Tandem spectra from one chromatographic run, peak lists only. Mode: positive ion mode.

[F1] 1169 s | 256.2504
Peak m/z  RA [%]
88.0744  100
102.0922  84
74.0594  32
69.0709  25
116.1109  25
81.0781  20
83.0886  19
71.0838  18
71.0467  15
97.0839  14
57.0711  14
100.0754  14
72.0814  13

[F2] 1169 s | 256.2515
Peak m/z  RA [%]
88.0743  100
102.0885  35
69.0712  19
71.0833  17
130.1260  13
100.0760  12
83.0873  11
97.1025  10
95.0897  10
74.0761  10
71.0486  9

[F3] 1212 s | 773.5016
Peak m/z  RA [%]
611.4672  100
612.4645  49
335.2588  27
259.2068  25
333.2498  17
336.2629  9
613.4587  9
755.4969  8
537.4153  7
135.1169  6
612.6257  6
756.5269  6
754.6509  6
257.1703  6

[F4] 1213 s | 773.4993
Peak m/z  RA [%]
611.4589  100
612.4568  36
335.2559  28
773.5004  24
259.2028  21
333.2375  11
613.4988  8
159.1187  7
147.1128  6
334.2444  6
594.4714  6
127.0579  6
755.4821  5
327.2714  5

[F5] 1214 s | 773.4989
Peak m/z  RA [%]
611.4636  100
612.4651  49
259.2058  35
335.2553  30
613.4681  19
336.2579  17
333.2385  17
135.1147  13
241.1872  11
755.5171  10
257.1931  10
756.5031  10
133.1042  9
756.5710  9

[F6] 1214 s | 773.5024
Peak m/z  RA [%]
611.4613  100
612.4603  41
335.2544  40
259.2037  26
333.2512  18
773.5052  14
261.2205  12
755.5064  9
613.4791  8
756.5306  8
241.1842  7
337.2639  6
701.4905  6
702.5276  6

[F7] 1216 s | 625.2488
Peak m/z  RA [%]
538.2456  100
521.2424  43
581.2902  38
607.2608  36
565.2369  36
560.3668  30
566.3109  28
566.2603  27
567.3291  25
582.2953  25
466.2736  24

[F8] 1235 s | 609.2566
Peak m/z  RA [%]
609.2651  100
591.2459  16
592.2690  9
521.2673  4

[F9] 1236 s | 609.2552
Peak m/z  RA [%]
609.2632  100
591.2415  11
592.2485  7
591.3516  4
184.0693  3
559.2271  3
323.2076  3

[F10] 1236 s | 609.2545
Peak m/z  RA [%]
591.2535  100
592.2725  48
559.2377  30
531.2202  23
550.2393  23
549.2662  23
549.3581  16
394.9400  15

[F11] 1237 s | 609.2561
Peak m/z  RA [%]
591.2617  100
592.2610  48
531.2375  19
593.2516  14
559.2312  12
549.2524  9
532.2307  9
548.2269  8
533.3849  8
548.3077  7

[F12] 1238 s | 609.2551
Peak m/z  RA [%]
591.2590  100
592.2645  44
531.2481  14
550.2404  10
559.2194  10
593.2664  7
549.2430  7
532.2358  6
560.2267  5
549.3011  5
577.2323  5

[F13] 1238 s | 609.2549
Peak m/z  RA [%]
591.2507  100
592.2603  44
531.2368  13
559.2346  9
531.3135  8
560.2148  5

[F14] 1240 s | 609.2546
Peak m/z  RA [%]
591.2571  100
592.2616  34
531.2421  14
559.2306  9
593.2685  8
549.2440  7
550.2467  6
532.2423  5

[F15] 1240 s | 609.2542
Peak m/z  RA [%]
591.2599  100
592.2564  32
531.2300  13
559.2312  11
593.2643  5

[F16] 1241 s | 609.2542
Peak m/z  RA [%]
591.2555  100
592.2581  38
531.2380  12
559.2251  9
550.2720  6
593.2637  6
559.2882  6
532.2405  5

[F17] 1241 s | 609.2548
Peak m/z  RA [%]
591.2592  100
592.2594  37
531.2405  15
559.2317  11
550.2515  6
593.2843  6
549.2406  4

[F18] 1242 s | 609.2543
Peak m/z  RA [%]
591.2557  100
592.2607  38
531.2360  15
559.2274  10
593.2711  6
532.2445  6
550.2581  6
549.2514  5

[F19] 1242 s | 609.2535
Peak m/z  RA [%]
591.2587  100
592.2593  37
531.2298  17
549.2455  7
559.2165  7
532.2391  6
550.2538  6
593.2583  6

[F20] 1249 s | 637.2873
Peak m/z  RA [%]
581.2430  100
582.2421  29
393.0859  10
583.2280  9
337.0260  7

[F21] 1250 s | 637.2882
Peak m/z  RA [%]
581.2351  100
582.2421  38
525.1743  14
393.0819  8
147.1322  7
583.2502  7
394.0833  7
525.3033  5

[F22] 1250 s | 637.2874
Peak m/z  RA [%]
581.2408  100
582.2416  52
581.3152  35
525.2059  15
583.2369  9
338.0133  6
352.2551  6
477.4960  6

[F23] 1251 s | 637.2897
Peak m/z  RA [%]
581.2354  100
582.2560  30
393.0833  12
525.1849  10
583.2539  9
525.2167  8
581.4016  8
337.0183  6
526.1766  5

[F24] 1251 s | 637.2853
Peak m/z  RA [%]
581.2371  100
582.2265  31
525.1658  13
583.2339  11
525.2559  7
295.1404  7

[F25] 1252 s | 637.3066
Peak m/z  RA [%]
637.3030  100
581.2411  60
582.2360  28
525.1751  13
583.2521  6
203.1234  5

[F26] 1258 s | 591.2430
Peak m/z  RA [%]
279.2271  100
589.2863  90

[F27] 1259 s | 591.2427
Peak m/z  RA [%]
403.2466  100
572.5690  96
530.3179  74
589.2676  74

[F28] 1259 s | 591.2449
Peak m/z  RA [%]
591.2534  100
472.8113  3

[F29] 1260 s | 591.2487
Peak m/z  RA [%]
591.2553  100
589.2795  2
259.1868  2

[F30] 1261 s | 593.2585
Peak m/z  RA [%]
593.2667  100
591.2548  44
171.1479  4
520.2090  4
590.0468  3

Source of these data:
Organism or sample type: Eremophila macdonnellii
MS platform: micrOTOF-Q II
Material: leaf extract
Phylogenetic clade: h
Setting: eremean
Title: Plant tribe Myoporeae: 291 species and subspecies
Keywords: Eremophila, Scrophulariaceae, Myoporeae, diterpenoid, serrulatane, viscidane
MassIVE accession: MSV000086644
